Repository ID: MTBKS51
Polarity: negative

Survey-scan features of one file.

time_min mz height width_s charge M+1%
17.08 479.312 5.6e2 4 1 38
17.08 1107.826 5.5e1 4 - -
17.09 573.436 7.7e1 3 - -
17.10 698.519 1.5e2 6 - -
17.11 915.680 1.4e2 11 1 70
17.11 677.418 7.5e1 3 - -
17.11 405.265 1.4e2 37 1 30
17.11 701.497 6.3e1 4 - -
17.13 437.343 5.8e1 4 - -
17.14 481.326 6.3e2 6 1 35
17.14 199.801 6.5e1 4 - -
17.15 902.685 9.7e1 4 1 69
17.15 684.515 8.7e1 8 - -
17.15 199.849 7.6e1 12 - -
17.15 788.531 7.0e1 5 - -
17.17 115.915 4.5e2 157 - -
17.17 787.538 9.6e1 6 - -
17.17 831.592 6.7e1 6 - -
17.17 527.442 3.3e2 11 1 37
17.17 200.856 1.3e2 52 - -
17.17 197.805 1.1e2 4 - -
17.17 1135.829 1.1e2 28 - -
17.17 573.428 7.2e1 9 - -
17.17 685.494 6.6e1 6 - -
17.18 451.347 7.8e2 4 1 38
17.18 887.677 1.1e2 6 1 55
17.18 1064.778 7.5e1 4 - -
17.18 101.931 5.8e1 14 - -
17.18 1107.812 5.4e1 7 - -
17.19 1121.844 9.1e1 10 1 71
17.19 1119.815 5.6e1 11 - -
17.20 197.808 1.1e2 15 - -
17.20 713.493 5.5e1 6 - -
17.22 467.323 6.2e1 4 - -
17.22 713.507 5.8e1 10 - -
17.23 669.516 1.2e3 7 1 51
17.23 725.539 6.8e1 5 1 53
17.23 847.619 6.8e1 13 1 76
17.23 117.920 5.7e1 3 - -
17.24 479.339 2.1e2 5 - -
17.24 1064.794 6.7e1 6 - -
17.27 829.607 7.8e1 6 1 64
17.28 919.668 7.4e1 5 - -
17.28 199.852 6.4e1 7 - -
17.28 846.599 9.5e1 6 - -
17.30 917.679 8.3e1 6 - -
17.30 899.660 6.0e1 21 - -
17.30 1107.829 5.5e1 7 - -
17.30 117.924 5.4e1 9 - -
17.31 845.604 1.1e2 12 - -
17.32 573.433 6.1e1 18 - -
17.33 263.164 5.7e1 14 - -
17.33 919.677 8.5e1 19 1 53
17.33 889.664 8.3e1 19 - -
17.33 859.605 5.9e1 3 - -
17.36 899.671 7.5e1 5 - -
17.36 846.610 7.0e1 15 1 62
17.36 1077.780 6.0e1 8 - -
17.37 697.511 5.4e2 7 1 48
17.37 1064.789 7.7e1 14 - -
17.37 1078.798 6.2e1 9 - -
17.38 698.511 2.6e2 6 1 65
17.38 1133.817 2.4e2 60 1 86
17.38 1136.831 5.4e1 14 - -
17.39 1121.847 1.2e2 31 1 79
17.39 1107.815 5.6e1 5 - -
17.39 684.502 1.5e2 19 1 60
17.39 199.803 6.2e1 8 - -
17.39 1119.822 5.8e1 10 1 83
17.40 467.314 1.3e2 10 1 32
17.40 451.338 1.0e2 13 - -
17.40 899.650 8.3e1 7 - -
17.41 162.840 1.1e2 21 - -
17.41 902.673 1.1e2 18 - -
17.41 655.502 7.3e1 4 - -
17.41 101.930 5.5e1 7 - -
17.42 641.482 9.8e1 7 - -
17.42 1063.778 6.8e1 15 - -
17.42 144.922 5.6e1 23 - -
17.43 872.663 5.4e1 8 - -
17.44 117.923 5.3e1 25 - -
17.47 915.661 3.2e2 18 1 70
17.47 888.674 1.3e2 8 - -
17.47 263.164 6.8e1 17 - -
17.48 885.670 2.3e2 13 1 68
17.50 918.677 8.9e1 7 - -
17.50 713.506 7.2e1 13 - -
17.51 871.653 9.2e1 22 - -
17.51 481.332 8.6e1 4 - -
17.52 465.358 2.1e2 4 - -
17.52 195.810 1.0e2 29 - -
17.52 199.803 6.1e1 6 - -
17.53 465.349 2.3e2 7 - -
17.53 929.667 8.0e1 14 - -
17.53 467.323 7.0e1 5 - -
17.53 101.931 5.6e1 20 - -
17.54 134.890 3.7e2 43 - -
17.54 888.664 1.2e2 9 - -
17.54 1120.825 5.4e1 4 - -
17.55 873.658 5.5e1 21 - -
17.55 1135.829 1.1e2 13 - -
17.56 100.930 2.5e2 124 - -
17.58 669.484 8.1e2 6 1 47
17.59 859.602 6.1e1 5 - -
17.60 485.283 5.7e1 17 - -
17.61 134.861 1.2e2 6 - -
17.61 684.501 8.9e1 12 - -
17.61 221.799 6.6e1 4 - -
17.61 685.511 3.3e2 7 1 53
17.61 132.868 1.6e2 7 - -
17.61 223.800 9.2e1 4 - -
17.61 123.901 9.1e1 4 - -
17.61 225.798 6.3e1 3 - -
17.61 125.899 6.0e1 5 - -
17.62 405.266 1.1e2 19 - -
17.62 787.559 5.8e1 13 - -
17.63 529.424 1.7e2 7 1 41
17.64 451.331 7.0e1 5 - -
17.64 234.817 7.0e1 12 - -
17.65 199.850 6.6e1 19 - -
17.67 686.508 7.5e1 3 - -
17.68 901.678 2.2e2 40 - -
17.68 889.675 6.1e1 7 - -
17.69 697.475 1.7e3 5 1 51
17.69 719.460 1.4e2 4 - -
17.71 135.894 7.3e1 26 - -
17.72 916.680 9.1e1 4 - -
17.72 655.501 7.2e1 5 - -
17.72 720.468 6.4e1 4 - -
17.72 886.663 5.4e1 8 - -
17.72 263.164 7.5e1 4 - -
17.74 613.423 1.3e2 7 1 42
17.74 1063.788 6.0e1 6 1 73
17.74 485.286 5.9e1 3 - -
17.75 136.889 2.1e2 45 - -
17.75 1105.818 1.6e2 44 - -
17.75 1119.821 6.1e1 4 - -
17.75 451.325 5.5e1 5 - -
17.76 134.889 4.3e2 11 - -
17.76 572.427 8.4e1 4 - -
17.76 711.516 5.7e1 6 - -
17.77 902.688 1.5e2 10 - -
17.77 699.497 1.1e2 3 - -
17.77 903.679 8.9e1 24 - -
17.77 1107.829 7.5e1 24 - -
17.77 263.161 7.2e1 7 - -
17.77 485.280 5.7e1 4 - -
17.77 1077.798 5.5e1 3 - -
17.79 887.675 2.9e2 26 1 60
17.79 199.847 6.8e1 8 - -
17.82 102.909 4.9e2 2 - -
17.82 146.901 4.5e2 2 - -
17.82 140.866 4.4e2 2 - -
17.82 148.898 2.8e2 2 - -
17.82 157.930 5.9e1 2 - -
17.83 174.826 5.8e2 3 - -
17.83 474.669 2.2e2 2 - -
17.83 314.733 1.2e2 3 - -
17.85 304.704 1.3e2 4 - -
17.85 306.705 9.2e1 3 - -
17.85 141.868 7.2e1 6 - -
17.85 312.737 5.6e1 6 - -
17.86 161.847 7.0e1 5 - -
17.86 163.844 6.5e1 7 - -
17.87 164.832 5.2e2 4 - -
17.87 201.801 3.4e2 4 - -
17.87 158.846 1.9e2 3 - -
17.87 193.815 1.8e2 3 - -
17.87 166.836 9.2e1 4 - -
17.87 198.811 7.9e1 4 - -
17.87 302.711 7.1e1 5 - -
17.87 196.812 6.1e1 3 - -
17.89 267.740 7.1e1 3 - -
17.90 176.835 7.1e1 3 - -
17.91 126.880 1.1e2 7 - -
17.91 127.870 1.1e2 9 - -
17.91 128.878 7.1e1 9 - -
17.92 125.872 1.4e2 8 - -
17.93 136.873 5.8e1 3 - -
17.93 207.832 5.5e1 8 - -
17.95 253.838 6.0e1 4 - -
17.96 297.825 7.3e1 8 - -
17.96 134.874 6.1e1 6 - -
17.96 136.909 5.5e1 5 - -
17.97 217.863 6.4e1 5 - -
17.99 180.897 7.9e1 9 - -
18.02 102.948 1.2e2 21 - -
18.02 263.865 9.5e1 19 - -
18.02 262.858 7.6e1 18 - -
18.02 173.870 7.1e1 22 - -
18.03 217.859 7.1e1 13 - -
18.04 570.704 5.7e1 11 - -
18.04 146.937 8.8e1 20 - -
18.05 190.926 1.1e2 16 - -
18.06 307.852 9.0e1 17 - -
18.10 137.008 5.5e1 15 - -
18.34 137.007 6.0e1 37 - -
